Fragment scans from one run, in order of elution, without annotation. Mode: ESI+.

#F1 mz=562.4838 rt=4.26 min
562.4835:100.00 544.4752:3.05 502.3258:2.48 463.3746:74.41
445.3672:10.77 445.3501:2.30 373.3091:3.62 301.2829:2.32
100.1128:6.13

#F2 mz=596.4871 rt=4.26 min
596.4916:100.00 579.4918:45.56 578.4692:6.10 561.4846:60.40
543.4740:57.47 533.5080:2.25 525.4688:3.73 525.4470:1.94
515.4799:14.10 497.4773:2.18 497.2536:2.61 479.3699:10.11
461.3612:3.49 435.3815:2.04 419.3492:43.82 263.2402:2.64
245.2249:2.75 155.0663:1.86 100.1125:14.38 83.0869:2.19

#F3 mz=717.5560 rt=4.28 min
717.5508:100.00 699.5562:2.13 699.5377:4.32 657.4301:3.50
657.3687:1.20 621.4225:1.34 619.4047:1.17 618.4407:1.95
618.1770:4.28 617.1901:1.78 463.3291:20.79 445.3205:2.50
184.0728:36.35

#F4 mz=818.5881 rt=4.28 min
818.5842:100.00 800.5753:16.44 718.5001:0.59 184.0732:11.98

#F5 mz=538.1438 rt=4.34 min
538.1460:32.08 521.1171:39.21 503.1175:6.88 503.0914:7.87
397.3670:3.81 299.0580:14.40 297.0825:10.37 281.0501:96.09
265.0115:4.22 225.0407:3.11 223.0634:100.00 207.0315:57.08

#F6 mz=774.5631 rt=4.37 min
774.5555:100.00 756.5489:52.34 184.0731:16.47

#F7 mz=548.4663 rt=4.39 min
548.4664:100.00 531.4328:3.99 513.4177:2.61 507.3334:2.08
507.2285:2.08 489.2522:4.97 467.3740:5.48 465.2294:1.99
461.3625:35.77 443.3535:36.77 427.3629:2.86 425.3437:5.23
355.0654:8.36 266.9987:3.77 217.1238:2.04 179.0724:2.85
177.0542:9.20 165.0926:2.22 159.1207:2.33 149.0607:4.50
100.1138:2.83 88.1137:23.47

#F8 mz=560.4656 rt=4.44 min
560.4730:100.00 542.4899:2.80 525.3911:2.76 461.3882:7.75
461.3566:67.68 443.3453:59.28 233.1171:3.67 223.0903:7.18
191.1046:4.98 179.0702:8.84 177.0510:11.19 171.1085:3.14
69.0696:3.99

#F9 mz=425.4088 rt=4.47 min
425.4128:66.60 100.1163:3.64 88.1129:100.00 88.0773:86.08

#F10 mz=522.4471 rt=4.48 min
522.4515:100.00 487.3739:44.04 459.3202:6.41 445.3691:25.42
445.3566:10.53 435.3481:75.39 427.3568:18.55 416.2889:10.17
381.2360:7.79 360.3269:11.36 355.0650:11.28 323.2127:10.76
189.1615:5.49 184.0668:4.06 167.1049:3.87 165.0876:3.85
163.1142:5.10 153.0562:3.70 132.1372:15.81 100.1151:7.84
88.1143:60.21 88.0768:17.32

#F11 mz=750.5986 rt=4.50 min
750.6060:10.69 413.2645:100.00

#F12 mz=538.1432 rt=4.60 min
538.1412:54.74 521.1219:46.68 521.0977:10.37 503.1123:20.72
415.0341:8.36 400.9861:31.84 384.9499:6.04 341.0088:3.79
326.9686:12.99 299.0581:10.64 297.0844:5.30 297.0722:3.54
281.0523:100.00 223.0862:3.06 223.0616:53.52 207.0332:33.11
147.0646:9.33 73.0489:4.39

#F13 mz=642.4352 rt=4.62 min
642.4352:100.00 625.4203:24.60 625.4049:36.62 606.4483:11.30
601.4406:18.76 505.3655:38.33 505.3458:50.34 487.3470:21.23
487.3264:4.82 467.3785:2.84 453.3508:5.58 445.3395:5.54
385.2919:56.84 239.2464:20.29 221.2287:1.95 105.0720:6.61
100.1130:3.28 88.1136:1.85

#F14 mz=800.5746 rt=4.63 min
800.5709:100.00 782.5648:57.86 641.5146:2.33 184.0727:16.05

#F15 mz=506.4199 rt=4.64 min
489.3119:100.00 446.3754:3.10 433.2924:3.05 433.2467:36.65
407.3521:61.82 407.2189:3.95 389.3425:11.10 377.1895:67.29
321.1187:25.49 265.0601:11.55 141.0561:6.39 88.1140:28.54
88.0768:8.03

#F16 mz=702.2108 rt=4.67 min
702.2117:100.00 685.1905:2.32 667.1749:14.09 519.1387:3.49
445.1191:42.77 429.0883:45.75 371.1013:57.86 355.0701:66.70
341.0178:30.59 315.0919:2.91 297.0836:9.37 281.0510:18.97
266.9995:12.84 223.0631:14.40 207.0318:5.05 147.0659:2.03

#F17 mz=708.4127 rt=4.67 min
708.4094:100.00 621.3073:2.82 357.0674:0.58 88.1134:14.22
88.0767:1.93

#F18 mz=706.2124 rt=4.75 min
706.2147:100.00 671.1738:15.91 646.1192:4.26 449.1076:12.84
448.1168:19.91 447.1112:16.27 433.0735:12.11 431.0891:17.96
430.0788:5.79 375.0974:15.14 374.0981:18.74 373.1100:16.25
373.0892:14.17 357.0699:22.75 356.0780:6.32 355.0688:8.41
343.0246:7.01 299.0841:4.82 283.0512:10.33 268.9974:5.04
266.9950:4.56 225.0564:4.19

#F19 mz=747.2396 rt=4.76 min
747.2318:100.00 687.2880:7.07 59.0654:9.91

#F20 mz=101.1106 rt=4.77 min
101.1110:100.00 84.0915:29.30 83.0875:1.39 60.0478:1.84
59.0635:31.37 56.0597:20.83 55.0574:16.35

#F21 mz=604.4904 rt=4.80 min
604.4857:56.88 587.5009:100.00 586.5222:15.86 569.4690:25.00
527.3618:30.08 463.4094:8.46 445.3811:5.53 445.3534:11.05
413.2602:7.99 253.1474:6.25 197.1279:7.35 100.1153:23.80

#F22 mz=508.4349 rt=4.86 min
508.4322:100.00 473.3025:4.00 463.3878:9.23 189.1321:3.37
167.0643:8.32 100.1123:16.55 88.1141:3.45

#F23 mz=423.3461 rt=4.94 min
423.3413:100.00 405.3427:22.09 391.3402:13.02 391.3195:46.53
381.2264:34.28 373.3215:16.97 373.2989:6.36 365.2176:8.39
355.3111:8.28 340.2145:8.10 324.3174:11.86 324.1985:9.88
307.2352:7.70 243.1729:17.11 205.1199:9.43 195.1018:9.20
177.1024:8.76 177.0921:8.76 151.0780:13.49 150.0303:5.38
149.0951:8.04 100.1147:9.88

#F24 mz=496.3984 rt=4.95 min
479.3600:45.12 478.3294:27.73 436.3402:13.24 420.3686:9.75
420.3530:26.00 419.3504:48.70 414.2642:100.00 392.3494:87.90
353.3451:44.71 335.3327:29.03 335.3238:17.42 317.3177:22.59
283.1696:26.67 184.0757:38.11 155.0695:11.84 154.0556:27.54
153.0508:11.77 149.1292:7.75 133.0817:40.25 104.1032:9.70
100.1115:14.28 71.0896:10.69

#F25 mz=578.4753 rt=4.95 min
561.4840:100.00 561.4474:5.86 560.4880:5.85 543.5032:3.84
543.4731:58.32 527.2393:3.79 525.4709:29.00 445.3727:3.48
431.3689:6.84 403.3242:6.62 324.1992:5.93 263.2360:5.35
100.1119:27.96

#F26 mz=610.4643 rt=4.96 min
610.4569:100.00 593.4570:12.87 593.4358:9.64 550.3876:10.32
550.2830:7.96 431.3831:73.34 431.3528:5.48 355.0623:9.95
233.1475:5.37 165.0933:26.81

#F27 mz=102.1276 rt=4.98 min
102.1296:100.00 74.1000:5.17 60.0843:14.34 60.0478:59.23
58.0683:9.35

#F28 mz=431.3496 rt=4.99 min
431.3518:100.00 413.3168:9.60 177.0857:4.71 175.0743:1.56
167.0984:19.84 167.0687:8.94 166.0963:22.39 165.0920:22.75
164.0892:3.02 163.0710:6.03 151.0722:4.35 100.1103:3.54

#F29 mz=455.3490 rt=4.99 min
455.3490:100.00 414.2854:11.51 414.2610:14.39 413.2594:5.75
395.2870:8.44 100.1145:4.24

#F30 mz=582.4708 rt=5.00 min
582.4717:100.00 564.4227:9.53 564.3892:4.76 547.5056:18.77
547.3752:9.38 528.4861:6.91 495.3698:4.46 483.3184:4.41
463.3835:15.10 445.3787:4.23 167.0759:3.89 100.1168:7.69
88.1133:66.03 88.0775:78.67

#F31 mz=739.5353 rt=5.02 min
739.5300:100.00 719.5224:2.01 719.4998:2.56 708.4996:1.79
699.5214:2.08 698.5386:4.35 698.5070:4.25 697.5234:19.42
681.5649:2.25 681.5251:2.25 680.5132:2.34 680.4555:22.31
679.4110:1.17 638.4514:8.23 622.4636:3.36 616.4048:11.57
556.4711:12.62 515.4606:2.17 514.4678:5.81 474.4695:0.98
185.0742:0.92 184.0762:5.15

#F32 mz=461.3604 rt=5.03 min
461.3578:29.91 443.3656:7.71 429.3759:50.51 419.3539:100.00
401.3846:3.04 401.2255:6.44 387.3282:3.51 383.3732:10.49
359.2910:4.06 331.2561:3.25 289.2126:3.64 233.1524:3.95
187.1525:3.91 183.0640:3.99 177.0893:11.16 165.1280:3.21
155.0711:5.89 153.0560:17.78 149.0949:3.92 131.0907:4.29

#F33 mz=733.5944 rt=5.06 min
733.5930:17.02 675.5417:100.00 184.0734:27.22

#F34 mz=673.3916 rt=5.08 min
184.0737:100.00 184.0603:33.34

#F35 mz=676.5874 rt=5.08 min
658.5361:8.12 185.0768:38.37 184.0735:100.00 125.0000:4.68

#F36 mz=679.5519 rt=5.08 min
679.5534:100.00 676.5548:2.79 675.5291:3.49 661.5341:3.22
187.0800:4.84 186.0790:16.20 185.0778:9.94 184.0725:21.74
124.9999:1.80 86.0958:1.00

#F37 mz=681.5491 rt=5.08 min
681.5492:100.00 622.4777:28.30 498.4867:14.07 474.4633:1.45
468.4787:1.97

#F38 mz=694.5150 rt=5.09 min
694.5159:100.00 669.4569:0.70 664.9839:6.58 654.4405:0.75
654.4194:1.52 654.3931:0.52 635.4770:0.68 628.4075:0.51
610.3906:2.08 583.2450:0.65 579.5372:16.50 492.4754:9.20
489.2857:0.60 474.4685:6.89 448.7852:2.38 357.2474:0.51
280.2635:1.69 253.2449:0.64 252.2294:0.80 184.0703:0.76

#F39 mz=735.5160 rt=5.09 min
735.5245:43.73 705.5021:13.07 697.5249:13.84 677.5522:100.00
676.5443:20.24 676.4619:4.84 675.9689:5.14 675.2393:3.09
638.4466:9.48 617.1823:7.76 514.4570:5.28 185.0787:6.81
184.0727:24.48

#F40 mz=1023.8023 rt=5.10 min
1023.7974:87.06 1005.6798:3.30 1005.6600:9.19 1005.6302:6.60
697.5238:82.96 676.5478:3.61 675.5413:100.00 638.4634:4.26
638.4463:16.03 537.4959:7.24 519.4950:18.13 518.4843:5.53
514.4528:7.87 184.0737:17.65

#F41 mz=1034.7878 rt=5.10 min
1034.7904:54.93 697.5235:100.00 638.4484:15.92 514.4620:4.73

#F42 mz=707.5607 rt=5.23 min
707.5631:100.00 648.4920:25.20 524.4995:14.78 518.4907:1.14
500.4844:1.55 494.4923:2.03 184.0712:0.82

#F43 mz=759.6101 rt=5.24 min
759.6041:19.12 701.5578:100.00 184.0734:26.56

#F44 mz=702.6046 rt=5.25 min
700.3216:3.70 684.5486:9.95 185.0762:39.46 184.0732:100.00
125.0003:5.43

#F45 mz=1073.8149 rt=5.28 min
1073.8093:74.27 724.5366:3.80 723.5400:100.00 664.4683:13.76
540.4728:3.62

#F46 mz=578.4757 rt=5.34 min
561.4833:12.50 543.4733:10.46 525.4668:5.60 479.3727:13.48
461.4016:100.00 437.3712:5.18 433.3710:32.81 429.3751:21.28
419.3564:14.72 401.3414:4.77 289.2936:3.31 150.1130:4.45
100.1130:13.53

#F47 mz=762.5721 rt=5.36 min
762.5764:38.23 723.5364:4.25 704.5184:100.00 184.0743:19.01

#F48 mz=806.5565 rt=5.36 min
806.5562:100.00 788.5457:0.57 760.5527:0.70 748.5443:1.13
724.5389:1.49 706.4666:0.91 665.4915:0.69 661.4640:14.38
660.4568:0.62 650.4389:2.48 649.4224:0.64 621.4346:3.15
606.4099:1.21 550.3453:1.07 537.3384:3.08 354.1314:0.53
222.0867:0.73 186.0768:0.74 185.0764:1.47 184.0731:16.59

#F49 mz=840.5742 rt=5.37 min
840.5684:100.00 823.5214:1.02 822.5618:2.04 810.5009:0.51
782.6019:1.49 782.5699:12.70 723.5462:4.21 711.5187:0.95
683.5663:1.86 623.4957:0.89 563.5001:16.81 490.2902:3.94
490.2724:0.79 184.0728:12.08 104.1085:0.73 100.1110:0.71

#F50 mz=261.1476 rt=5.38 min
261.1494:15.61 200.0622:18.21 173.0144:4.24 160.0451:12.22
160.0268:24.44 159.9978:28.52 159.0400:16.25 159.0014:40.60
141.0019:33.33 140.0080:22.86 99.9803:26.90 98.9747:100.00
54.9879:8.36

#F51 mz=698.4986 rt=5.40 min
689.5580:23.21 681.4376:15.39 653.4542:21.35 653.4307:36.41
639.4459:100.00 638.1597:18.61 638.1316:18.61 578.3453:14.17
533.3806:31.76 519.3547:16.79 515.4642:35.68 515.3766:30.11
413.3242:11.99 337.2796:35.19 267.2719:19.27 119.0873:12.86

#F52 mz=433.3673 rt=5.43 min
433.3644:100.00 415.3875:1.55 391.2334:0.75 307.3022:19.53
289.3229:1.30 289.3021:1.30 289.2860:6.40 193.2030:2.12
167.0720:6.41 163.1406:0.73 149.1319:1.40 135.1198:1.33
127.0751:10.11 125.1365:3.84 121.1068:2.10 107.0877:1.18
85.1058:1.06 83.0905:1.39 71.0886:1.29 69.0708:0.95
55.0628:0.85

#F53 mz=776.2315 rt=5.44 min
776.2296:100.00 741.1937:21.08 519.1379:6.92 503.1070:19.78
445.1198:29.54 429.0880:27.42 415.0362:3.81 389.1122:3.62
371.1013:54.20 355.0696:49.71 341.0177:20.37 297.0822:8.18
281.0509:22.90 266.9992:9.17 223.0642:8.70 221.0838:1.81
207.0316:2.53

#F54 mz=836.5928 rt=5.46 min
836.5870:37.30 778.5298:100.00 651.5213:4.61 184.0736:11.95

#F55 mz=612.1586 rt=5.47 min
612.1584:100.00 595.1401:28.12 489.0568:2.87 487.0690:8.58
474.9966:4.24 457.0196:5.54 373.0876:3.76 371.0952:9.99
357.0617:3.67 355.0717:66.46 299.0657:3.36 297.1053:3.91
297.0806:30.25 281.0526:48.19 223.0656:20.53 207.0330:12.46

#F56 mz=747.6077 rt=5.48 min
747.6009:71.39 689.5559:100.00 184.0732:40.92

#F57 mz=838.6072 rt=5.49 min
838.5989:28.86 780.5514:100.00 184.0735:11.47

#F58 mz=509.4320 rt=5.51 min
509.4283:100.00 451.3762:18.76 446.3654:1.53 431.1867:1.80
409.3338:4.98 373.3089:2.52 279.2076:1.45 279.1911:1.45
265.1882:3.07 247.1729:1.37 195.1048:2.43 165.0946:4.28
151.0755:2.67 101.1150:3.06 85.1091:1.60 71.0928:1.10
59.0642:35.50 57.0779:4.38

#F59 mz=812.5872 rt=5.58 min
754.5344:100.00 752.5154:4.44 627.5253:6.95 184.0728:13.26

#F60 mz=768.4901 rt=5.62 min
768.4870:100.00 752.5158:1.85 750.5698:1.99 750.5227:2.25
709.4690:1.97 709.4197:27.28 184.0734:46.02 162.9574:2.55

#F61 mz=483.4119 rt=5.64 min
483.4173:100.00 343.1863:7.31 284.1713:13.29 270.2820:38.43
100.1126:3.95 59.0659:25.00

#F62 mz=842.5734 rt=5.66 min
842.5767:100.00 825.5986:2.92 822.5378:2.33 811.5161:2.32
784.5641:39.86 783.5385:4.36 783.4500:3.79 783.4330:4.74
778.5291:4.73 755.5390:7.64 743.5334:4.99 743.4680:2.77
659.4043:2.79 626.5162:8.14 625.5143:3.56 588.2505:2.63
516.2999:18.32 502.3143:2.43 457.2331:3.77 435.1801:3.82
339.2885:3.12 184.0720:11.27

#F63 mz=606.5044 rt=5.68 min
606.5020:20.64 489.3940:100.00 431.3915:4.45 429.3704:61.87
405.3671:4.21 179.1071:3.58 100.1133:5.56

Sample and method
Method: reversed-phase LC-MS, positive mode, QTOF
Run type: pooled QC
Project: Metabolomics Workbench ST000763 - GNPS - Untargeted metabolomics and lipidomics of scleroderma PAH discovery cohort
